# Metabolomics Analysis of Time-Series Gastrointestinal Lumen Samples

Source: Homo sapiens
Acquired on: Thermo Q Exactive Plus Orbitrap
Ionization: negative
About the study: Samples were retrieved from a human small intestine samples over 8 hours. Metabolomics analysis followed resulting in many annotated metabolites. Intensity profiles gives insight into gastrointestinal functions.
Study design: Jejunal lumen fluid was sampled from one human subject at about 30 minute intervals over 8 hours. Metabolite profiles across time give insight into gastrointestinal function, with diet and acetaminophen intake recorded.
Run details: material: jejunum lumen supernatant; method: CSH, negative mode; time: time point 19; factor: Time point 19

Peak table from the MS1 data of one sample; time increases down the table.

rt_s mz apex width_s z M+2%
211 211.226 2.0e5 4 - -
212 290.904 1.1e5 2 - -
212 648.369 6.0e4 3 - -
213 240.944 5.9e4 17 - -
213 694.465 2.5e5 2 - -
213 137.026 2.1e5 5 - -
213 394.262 1.3e5 4 - -
213 139.005 2.9e5 16 - -
213 508.348 1.1e5 5 - -
213 311.901 9.4e4 2 - -
213 215.081 8.6e4 3 - -
214 233.923 2.3e5 44 - -
214 407.292 1.4e5 2 - -
214 116.024 1.2e5 2 - -
214 440.948 1.1e5 2 - -
214 409.289 1.0e5 2 - -
214 119.023 5.9e4 15 - -
214 397.331 2.9e5 3 - -
215 762.533 1.1e5 2 - -
215 212.105 1.1e5 3 - -
216 215.081 1.2e5 4 - -
216 116.971 2.1e5 65 - -
216 403.305 1.4e5 4 - -
216 415.305 5.7e4 15 - -
217 391.302 6.6e4 35 - -
217 346.877 5.6e4 11 - -
218 393.283 1.9e5 5 - -
218 264.016 5.8e4 25 - -
218 297.996 1.8e5 9 - -
219 339.326 1.9e5 4 - -
219 156.979 5.7e4 7 - -
220 116.927 1.1e5 3 - -
221 135.034 2.3e5 8 - -
221 212.926 3.0e5 8 - -
221 236.916 6.0e4 4 - -
221 374.893 1.4e5 5 - -
221 496.889 1.3e5 2 - -
221 474.852 1.0e5 20 - -
221 366.992 9.4e4 9 - -
222 172.952 6.2e4 15 - -
222 173.956 3.4e5 107 - -
222 211.226 2.0e5 6 - -
222 214.065 1.5e5 5 - -
222 297.152 9.6e4 4 - -
222 396.875 5.7e4 12 - -
223 135.034 2.2e5 5 - -
223 465.325 7.4e4 5 - -
223 556.854 5.7e4 2 - -
224 137.026 2.1e5 3 - -
224 396.347 1.6e5 2 - -
225 459.325 2.0e5 2 - -
225 483.326 1.7e5 3 1 -
225 213.133 1.5e5 26 - -
225 508.348 1.2e5 3 - -
225 470.267 5.9e4 10 - -
225 139.005 3.7e5 4 - -
225 445.352 1.5e5 3 - -
225 156.996 1.1e5 2 - -
225 450.313 7.5e4 4 - -
225 507.372 1.4e5 2 - -
225 440.285 1.0e5 3 - -
225 240.945 9.6e4 2 - -
226 154.949 5.8e4 3 - -
226 393.296 2.3e5 3 - -
226 407.282 1.4e5 3 - -
227 312.897 1.3e5 2 - -
227 369.251 8.1e4 3 - -
227 211.225 1.7e5 2 - -
227 172.952 6.4e4 18 - -
227 137.026 2.3e5 6 - -
227 414.886 1.9e5 3 - -
227 201.024 9.0e4 10 - -
228 486.898 1.0e5 7 - -
228 213.136 1.5e5 6 - -
228 214.065 1.3e5 1 - -
229 212.052 2.6e5 7 - -
229 794.507 1.7e5 3 - -
229 213.017 1.1e5 3 - -
230 242.984 9.8e4 6 - -
231 440.947 1.0e5 7 - -
232 297.996 1.6e5 15 - -
232 426.932 9.4e4 11 - -
232 181.008 8.1e4 2 - -
233 332.269 5.6e4 6 - -
233 213.019 1.3e5 3 - -
233 212.048 1.6e5 2 - -
234 446.223 7.8e4 2 - -
234 215.081 9.3e4 1 - -
235 211.224 1.5e5 4 - -
235 316.923 5.7e4 2 - -
235 336.909 1.4e5 3 - -
235 358.945 1.4e5 2 - -
235 478.932 5.8e4 3 - -
236 246.980 9.5e4 4 - -
236 212.096 3.3e5 2 - -
237 201.024 9.6e4 6 - -
237 393.283 1.7e5 7 - -
237 482.331 1.5e5 12 - -
237 212.099 1.9e5 4 - -
237 322.947 6.1e4 13 - -
237 211.066 6.0e4 4 - -
238 508.348 1.3e5 3 - -
238 364.888 1.0e5 2 - -
238 118.968 1.3e5 3 - -
238 648.369 1.1e5 3 - -
238 434.860 9.9e4 9 - -
238 914.585 1.8e5 2 - -
238 214.065 1.6e5 2 - -
238 146.023 1.1e5 3 - -
239 135.034 2.1e5 3 - -
239 119.023 1.1e5 3 - -
239 199.169 1.0e5 2 - -
239 334.106 1.0e5 2 - -
239 352.928 9.0e4 6 - -
239 290.904 5.9e4 30 - -
239 913.582 3.8e5 2 - -
239 212.055 3.8e5 12 - -
239 159.974 1.7e5 9 - -
239 418.912 1.6e5 3 - -
239 445.352 1.3e5 5 - -
239 142.039 1.0e5 2 - -
239 156.979 6.0e4 20 - -
240 201.024 8.0e4 19 - -
240 214.065 1.3e5 2 - -
240 213.022 1.3e5 3 - -
241 148.112 1.6e5 7 - -
241 381.008 1.2e5 4 - -
241 404.896 1.1e5 2 - -
241 215.081 1.0e5 10 - -
241 300.911 1.3e5 1 - -
241 172.952 6.8e4 20 - -
242 227.200 1.2e5 6 - -
242 137.026 1.9e5 3 - -
242 332.270 1.0e5 6 - -
243 507.373 1.4e5 4 - -
244 213.136 1.4e5 2 - -
244 386.341 6.2e4 2 - -
245 325.310 2.3e5 2 - -
245 211.226 2.0e5 6 - -
245 447.217 1.4e5 3 - -
246 212.106 6.8e4 4 - -
247 474.852 1.2e5 1 - -
247 351.326 1.1e5 2 - -
247 264.016 1.0e5 3 - -
248 425.363 1.7e5 3 - -
248 137.026 1.9e5 7 - -
248 434.860 8.6e4 4 - -
249 135.034 2.3e5 9 - -
249 330.999 8.4e4 10 - -
249 374.893 1.4e5 4 - -
249 445.352 1.3e5 4 - -
249 382.914 1.0e5 6 - -
249 465.325 8.9e4 8 - -
249 447.217 1.1e5 3 - -
249 146.964 1.0e5 7 - -
249 246.980 9.8e4 5 - -
251 299.005 1.9e5 14 - -
251 118.028 1.5e5 6 - -
251 212.102 1.2e5 5 - -
251 220.019 1.4e5 15 - -
252 213.136 1.3e5 8 - -
252 142.977 1.0e5 8 - -
252 212.047 1.7e5 6 - -
252 240.944 9.7e4 2 - -
252 242.984 6.1e4 9 - -
253 135.034 2.1e5 7 - -
253 215.081 9.7e4 5 - -
254 175.952 1.3e5 2 - -
255 282.251 1.4e5 5 - -
255 276.942 1.4e5 2 - -
255 209.933 1.1e5 3 - -
255 276.991 1.0e5 8 - -
255 154.949 5.9e4 2 - -
256 212.093 3.8e5 15 - -
256 394.262 1.2e5 2 - -
256 156.979 1.0e5 2 - -
256 116.024 1.1e5 2 - -
256 215.081 1.0e5 4 - -
256 142.039 6.3e4 17 - -
256 256.956 5.6e4 2 - -
256 246.980 6.0e4 11 - -
257 212.052 2.2e5 8 - -
257 137.026 1.8e5 4 - -
257 213.020 1.4e5 5 - -
257 226.090 1.0e5 14 - -
257 143.070 9.5e4 5 - -
257 322.893 5.9e4 6 - -
258 508.348 2.0e5 5 - -
258 484.328 1.1e5 5 - -
258 298.129 1.7e5 4 - -
258 486.899 1.1e5 5 - -
259 439.282 4.4e5 5 1 45
259 139.005 4.2e5 8 - -
259 545.385 3.9e5 2 - -
259 293.175 3.4e5 8 - -
259 445.353 2.8e5 4 - -
259 507.373 2.6e5 3 - -
259 378.275 2.5e5 4 - -
259 501.378 1.9e5 2 - -
259 197.047 1.7e5 3 - -
259 393.294 1.7e5 4 - -
259 370.243 1.6e5 3 - -
259 316.103 1.5e5 2 - -
259 409.310 1.5e5 2 - -
259 558.404 1.4e5 2 - -
259 344.134 1.3e5 2 - -
259 556.855 1.1e5 2 - -
259 297.152 9.8e4 7 - -
259 358.150 4.7e5 6 1 -
259 368.246 4.4e5 5 - -
259 419.318 2.3e5 4 - -
259 403.305 2.2e5 2 - -
259 137.026 2.0e5 5 - -
259 494.350 1.9e5 3 - -
259 500.915 1.4e5 3 - -
259 212.048 1.3e5 4 - -
259 332.269 1.3e5 3 - -
259 648.369 6.5e4 3 - -
259 470.266 6.4e4 7 - -
259 269.087 6.3e4 4 - -
259 482.873 5.9e4 5 - -
259 434.337 5.9e4 2 - -
260 393.282 2.0e5 4 - -
260 336.963 1.4e5 5 - -
260 116.927 1.4e5 3 - -
260 440.947 1.2e5 5 - -
260 115.919 1.1e5 3 - -
260 287.993 6.7e4 4 - -
260 121.028 1.0e5 3 - -
260 212.106 5.6e4 3 - -
261 366.992 9.6e4 26 - -
261 211.225 2.5e5 2 - -
261 212.096 2.5e5 5 - -
261 213.135 1.4e5 14 - -
261 172.952 6.3e4 6 - -
261 352.928 5.7e4 9 - -
262 381.372 2.0e5 6 1 -
262 212.047 1.4e5 4 - -
262 230.048 1.1e5 6 - -
262 135.034 2.0e5 3 - -
262 212.099 1.7e5 4 - -
262 213.021 1.4e5 14 - -
262 292.945 1.4e5 6 - -
262 140.985 5.7e4 6 - -
263 478.932 6.0e4 10 - -
263 753.540 1.2e5 4 - -
263 334.105 9.9e4 5 - -
263 434.931 9.6e4 2 - -
264 135.034 2.0e5 1 - -
264 118.968 6.0e4 35 - -
264 486.898 1.1e5 3 - -
265 215.081 8.8e4 6 - -
265 240.944 6.0e4 6 - -
265 284.989 1.3e5 6 - -
266 453.312 4.8e5 3 1 -
266 364.888 1.1e5 11 - -
266 477.357 4.3e5 3 1 -
266 463.342 3.7e5 3 1 -
266 212.926 3.2e5 12 - -
266 365.341 2.0e5 2 - -
267 304.211 6.1e4 6 - -
267 212.048 2.5e5 5 - -
267 135.034 2.5e5 8 - -
267 374.893 1.4e5 4 - -
268 242.984 1.1e5 5 - -
268 287.910 1.2e5 6 - -
268 139.005 3.5e5 4 - -
268 172.952 6.4e4 10 - -
269 116.971 2.2e5 42 - -
269 143.020 8.9e4 10 - -
269 300.911 9.8e4 7 - -
270 201.024 1.0e5 9 - -
270 391.302 6.9e4 10 - -
270 211.066 5.9e4 5 - -
270 403.305 1.7e5 2 - -
272 393.283 1.7e5 6 - -
272 171.138 1.7e5 9 - -
272 478.932 8.8e4 2 - -
273 445.352 1.3e5 5 - -
273 496.888 9.7e4 5 - -
273 214.065 1.7e5 3 - -
273 404.896 1.3e5 2 - -
274 322.893 9.8e4 2 - -
274 297.997 1.7e5 3 - -
274 114.935 1.2e5 5 - -
274 334.105 1.1e5 4 - -
274 240.944 5.7e4 12 - -
275 290.904 9.3e4 12 - -
275 139.005 2.6e5 2 - -
275 242.984 5.9e4 6 - -
275 312.897 5.7e4 4 - -
276 262.020 2.3e5 26 - -
276 214.065 1.6e5 4 - -
276 213.017 1.2e5 5 - -
276 400.870 8.6e4 11 - -
277 139.005 2.8e5 2 - -
277 370.867 1.3e5 2 - -
277 212.099 2.3e5 13 - -
278 270.897 1.1e5 3 - -
278 118.028 1.5e5 6 - -
278 215.067 5.9e4 4 - -
279 218.005 1.5e5 5 - -
279 201.024 5.9e4 6 - -
279 142.039 9.9e4 3 - -
280 211.226 2.3e5 3 - -
280 213.136 1.2e5 2 - -
280 156.996 5.9e4 13 - -
280 330.999 5.7e4 16 - -
281 135.034 2.5e5 10 - -
281 312.897 5.8e4 8 - -
281 158.970 5.7e4 3 - -
281 264.016 9.9e4 3 - -
281 775.595 1.9e5 2 1 -
282 393.294 1.6e5 8 - -
282 220.019 1.5e5 2 - -
282 440.947 9.9e4 4 - -
282 291.007 1.8e5 7 - -
282 276.991 6.0e4 10 - -
282 172.952 5.8e4 13 - -
283 426.932 1.1e5 4 - -
284 445.220 2.9e5 32 1 -
284 215.080 8.4e4 4 - -
284 288.908 3.3e5 32 - -
284 212.048 1.6e5 3 - -
285 846.632 1.2e5 2 - -
285 242.984 9.6e4 4 - -
285 212.103 1.2e5 5 - -
285 143.020 5.7e4 5 - -
286 268.900 1.1e5 6 - -
286 353.341 2.4e5 3 - -
286 404.896 1.1e5 2 - -
286 215.081 1.1e5 2 - -
286 156.979 8.9e4 11 - -
286 240.945 5.7e4 3 - -
286 140.984 5.7e4 7 - -
287 279.232 1.1e5 3 - -
287 216.076 8.7e4 2 - -
287 322.893 6.2e4 6 - -
287 129.054 5.6e4 12 - -
288 215.067 6.2e4 4 - -
288 146.964 9.8e4 6 - -
289 212.926 2.7e5 7 - -
289 291.007 2.1e5 9 - -
289 214.065 1.4e5 4 - -
289 264.016 1.0e5 3 - -
290 648.369 1.2e5 4 - -
291 358.994 1.1e5 3 - -
291 486.898 1.1e5 6 - -
291 135.034 2.4e5 12 - -
291 166.031 2.1e5 7 - -
291 316.103 1.3e5 5 - -
291 344.929 1.3e5 3 - -
291 126.091 1.0e5 3 - -
291 220.019 1.9e5 6 - -
291 533.421 1.1e5 2 - -
292 393.283 2.6e5 5 - -
292 298.129 2.2e5 5 - -
292 445.352 2.1e5 7 1 -
292 230.048 1.5e5 4 - -
292 157.085 1.4e5 2 - -
292 417.321 9.9e4 2 - -
292 222.016 6.0e4 5 - -
292 403.305 5.8e4 8 - -
292 449.311 4.4e5 5 1 -
292 464.329 4.1e5 5 - -
292 211.227 2.3e5 3 - -
292 325.183 2.1e5 8 - -
292 344.134 2.0e5 4 - -
292 403.357 1.4e5 3 - -
293 293.175 4.4e5 5 1 -
293 433.334 3.9e5 5 1 -
293 482.332 2.5e5 9 - -
293 137.026 1.7e5 1 - -
293 439.282 1.6e5 6 - -
293 577.413 1.4e5 3 - -
293 215.081 6.1e4 5 - -
293 114.935 6.1e4 7 - -
293 276.991 5.8e4 2 - -
293 419.318 2.5e5 5 - -
293 256.235 2.3e5 7 - -
293 672.413 1.6e5 3 1 -
293 396.875 5.8e4 5 - -
293 284.267 1.5e5 5 - -
294 227.201 1.2e5 4 - -
294 366.992 1.1e5 10 - -
294 214.065 1.4e5 4 - -
294 297.152 6.5e4 6 - -
294 242.984 6.1e4 8 - -
294 471.382 1.4e5 3 - -
295 374.893 1.5e5 3 - -
295 478.932 5.9e4 11 - -
295 135.034 2.2e5 2 - -
295 418.912 1.3e5 4 - -
296 212.052 2.4e5 8 - -
296 211.226 2.2e5 1 - -
296 300.911 1.0e5 17 - -
296 330.999 6.1e4 9 - -
296 240.944 5.7e4 7 - -
296 209.933 1.1e5 4 - -
296 143.020 6.0e4 13 - -
